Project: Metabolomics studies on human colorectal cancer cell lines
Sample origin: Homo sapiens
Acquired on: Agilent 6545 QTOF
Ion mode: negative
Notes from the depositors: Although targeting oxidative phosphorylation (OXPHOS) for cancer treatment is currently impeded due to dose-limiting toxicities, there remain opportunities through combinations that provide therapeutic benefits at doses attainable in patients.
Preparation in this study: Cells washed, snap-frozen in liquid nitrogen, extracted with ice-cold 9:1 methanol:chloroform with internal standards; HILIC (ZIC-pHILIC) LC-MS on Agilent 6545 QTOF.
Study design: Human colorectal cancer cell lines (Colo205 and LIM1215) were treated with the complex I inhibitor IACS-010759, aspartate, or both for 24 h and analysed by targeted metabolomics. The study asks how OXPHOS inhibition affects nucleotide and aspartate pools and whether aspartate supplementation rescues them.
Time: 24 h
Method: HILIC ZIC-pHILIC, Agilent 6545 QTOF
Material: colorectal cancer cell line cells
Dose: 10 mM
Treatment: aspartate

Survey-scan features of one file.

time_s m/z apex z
1725 352.878 1.9e4 1
1725 499.842 1.8e4 -
1725 778.777 1.7e4 1
1725 699.802 1.6e4 -
1725 638.782 1.5e4 1
1725 430.857 1.4e4 -
1725 682.789 1.3e4 1
1725 673.807 1.2e4 -
1725 380.904 1.2e4 1
1725 692.816 1.2e4 1
1725 533.811 1.2e4 -
1725 257.924 1.2e4 -
1725 621.825 1.1e4 -
1725 439.899 1.1e4 -
1725 318.886 1.1e4 1
1725 752.784 1.1e4 1
1725 371.867 1.0e4 -
1725 274.900 1.0e4 -
1725 648.815 1.0e4 1
1725 777.779 1.0e4 -
1726 370.868 4.2e4 -
1726 352.857 3.9e4 1
1726 310.922 2.6e4 1
1726 198.954 2.4e4 -
1726 96.977 1.6e4 -
1726 234.923 1.4e4 -
1726 198.970 1.1e4 -
1726 544.845 1.1e4 1
1726 292.891 1.3e5 -
1726 232.924 1.3e5 -
1726 232.943 6.6e4 -
1726 310.902 5.7e4 -
1726 293.890 2.6e4 -
1726 233.924 2.1e4 -
1726 294.889 2.1e4 1
1726 293.910 1.4e4 -
1726 311.901 1.2e4 -
1726 312.902 1.1e4 -
1726 233.942 1.0e4 -
1727 96.960 2.1e4 -
1727 115.921 1.2e4 -
1728 126.905 4.1e4 -
1728 126.919 2.0e4 -
1728 242.961 1.1e4 -
1738 135.945 2.4e4 -
1739 135.959 1.2e4 -
1741 352.097 1.3e5 -
1741 526.040 3.5e4 1
1741 397.060 1.1e4 -
1743 435.105 3.4e4 -
1743 164.035 1.5e4 -
1744 208.025 1.0e4 -
1764 1169.973 4.1e4 -
1764 417.095 1.7e4 -
1766 248.975 1.4e7 -
1766 249.975 6.1e5 1
1766 352.076 2.7e5 1
1766 249.992 2.6e5 -
1766 471.941 7.7e4 1
1766 498.952 3.7e4 1
1766 352.097 1.4e5 1
1766 135.945 1.0e4 -
1767 336.897 2.8e4 -
1767 526.065 2.0e4 -
1767 336.919 1.4e4 -
1768 396.864 9.7e3 1
1797 544.966 1.3e4 1
1802 471.966 1.3e4 -
1805 417.096 2.3e4 1
1816 188.035 2.9e4 -
1816 288.975 2.4e4 -
1816 144.045 2.0e4 1
1816 188.052 1.4e4 -
1816 238.979 1.3e4 -
1816 223.170 1.2e4 1
1816 194.906 1.2e4 -
1816 131.006 1.1e4 -
1816 230.986 6.3e4 1
1816 231.005 3.0e4 -
1816 180.989 2.9e4 -
1816 338.972 2.6e4 -
1816 388.968 2.2e4 1
1816 130.992 2.2e4 -
1816 438.966 2.1e4 -
1816 488.963 2.0e4 -
1816 538.960 2.0e4 -
1816 294.982 2.0e4 -
1816 244.985 1.7e4 -
1816 194.988 1.5e4 -
1816 181.006 1.4e4 -
1816 288.995 1.2e4 -
1816 438.990 1.2e4 -
1816 588.957 1.1e4 -
1816 638.953 1.0e4 -
1816 388.989 1.0e4 -
1816 295.003 9.9e3 -
1817 280.983 5.5e4 1
1817 344.978 4.3e4 1
1817 281.003 2.7e4 -
1817 344.999 2.1e4 -
